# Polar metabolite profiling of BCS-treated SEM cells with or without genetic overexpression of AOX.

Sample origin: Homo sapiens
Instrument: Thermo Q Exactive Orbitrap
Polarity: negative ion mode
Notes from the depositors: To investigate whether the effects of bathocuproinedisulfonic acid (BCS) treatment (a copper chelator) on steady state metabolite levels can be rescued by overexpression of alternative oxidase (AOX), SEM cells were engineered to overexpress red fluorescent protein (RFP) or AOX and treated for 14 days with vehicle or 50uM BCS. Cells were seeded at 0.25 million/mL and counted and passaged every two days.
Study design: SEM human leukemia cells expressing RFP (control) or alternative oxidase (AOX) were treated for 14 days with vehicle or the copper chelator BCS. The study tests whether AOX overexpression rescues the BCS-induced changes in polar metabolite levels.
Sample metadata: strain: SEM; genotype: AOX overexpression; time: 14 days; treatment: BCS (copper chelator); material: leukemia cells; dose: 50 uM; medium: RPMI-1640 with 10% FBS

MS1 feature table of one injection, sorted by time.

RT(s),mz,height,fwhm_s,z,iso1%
223,366.974,3.9e5,7,-,-
223,187.960,4.1e5,18,-,-
224,261.958,9.1e5,13,-,-
224,812.923,6.4e5,13,-,-
224,139.963,5.2e5,15,-,-
224,295.964,2.9e5,9,-,-
226,395.186,7.6e5,10,-,-
226,185.960,9.9e5,26,-,-
226,153.988,8.8e5,6,-,-
226,339.961,6.7e5,26,-,-
226,167.988,5.2e5,27,-,-
226,106.994,2.5e5,12,-,-
227,94.996,9.9e5,6,-,-
229,128.964,9.1e5,28,-,-
231,394.744,1.1e6,6,-,-
232,87.996,8.2e5,10,-,-
233,136.004,1.1e6,37,-,-
233,106.996,1.1e6,16,-,-
233,154.996,1.0e6,10,-,-
233,156.966,6.8e5,9,-,-
233,396.175,5.2e5,6,-,-
233,88.106,4.9e5,6,-,-
235,173.006,7.7e5,7,-,-
235,241.974,6.0e5,15,-,-
235,307.127,4.1e5,4,-,-
236,618.958,6.1e5,20,-,-
236,229.999,4.9e5,13,-,-
237,395.926,9.2e5,13,-,-
237,306.949,8.2e5,13,-,-
239,185.960,1.1e6,9,-,-
239,228.008,7.6e5,7,-,-
239,395.757,5.9e5,8,-,-
239,416.946,5.4e5,6,-,-
241,824.911,1.2e6,28,-,-
241,230.946,9.1e5,10,-,-
241,138.943,7.1e5,6,-,-
242,202.987,1.1e6,18,-,-
242,173.026,6.0e5,7,-,-
243,307.022,9.7e5,16,-,-
244,114.968,1.2e6,47,-,-
244,108.003,1.1e6,35,-,-
244,335.016,6.8e5,6,-,-
244,460.906,6.6e5,7,-,-
244,263.973,6.5e5,9,-,-
244,126.986,5.1e5,13,-,-
245,243.985,1.1e6,9,-,-
245,197.006,8.4e5,6,-,-
245,152.995,8.2e5,6,-,-
245,618.957,5.6e5,6,-,-
245,243.989,4.9e5,6,-,-
248,88.106,9.3e5,9,-,-
248,153.987,8.1e5,6,-,-
248,202.013,7.7e5,6,-,-
248,306.842,6.3e5,10,-,-
249,259.872,5.3e5,9,-,-
252,399.968,6.8e5,6,-,-
254,164.018,1.2e6,7,-,-
254,199.991,9.1e5,10,-,-
254,275.013,7.6e5,6,-,-
255,307.129,6.1e5,6,-,-
257,259.095,8.0e5,6,-,-
257,396.175,6.4e5,6,-,-
258,263.973,5.8e5,9,-,-
258,241.974,1.1e6,16,-,-
258,306.842,9.2e5,13,-,-
260,214.995,1.1e6,6,-,-
260,168.045,9.8e5,7,-,-
260,180.988,8.9e5,6,-,-
265,293.967,5.6e5,7,-,-
266,198.014,8.0e5,6,-,-
267,307.129,8.0e5,6,-,-
267,241.974,7.3e5,9,-,-
268,307.015,1.1e6,15,-,-
268,108.003,1.1e6,6,-,-
268,139.029,1.1e6,16,-,-
268,364.992,7.4e5,6,-,-
270,394.740,1.1e6,9,-,-
270,303.957,7.1e5,10,-,-
270,263.972,9.5e5,7,-,-
271,244.008,6.7e5,4,-,-
274,273.965,4.2e5,7,-,-
274,78.905,1.1e6,42,-,-
276,351.011,1.0e6,14,-,-
277,198.014,1.1e6,6,-,-
280,396.176,9.8e5,9,-,-
281,260.013,8.0e5,37,-,-
286,306.842,7.0e5,6,-,-
286,199.991,1.2e6,10,-,-
287,243.989,7.7e5,29,-,-
289,139.029,1.1e6,12,-,-
289,122.994,7.5e5,6,-,-
290,399.962,1.0e6,9,-,-
292,218.990,1.1e6,6,-,-
293,198.986,1.1e6,10,-,-
295,263.973,1.1e6,19,-,-
298,306.843,1.0e6,15,-,-
299,243.989,1.0e6,25,-,-
308,176.984,1.1e6,12,-,-
311,307.129,9.5e5,9,-,-
311,396.177,8.9e5,6,-,-
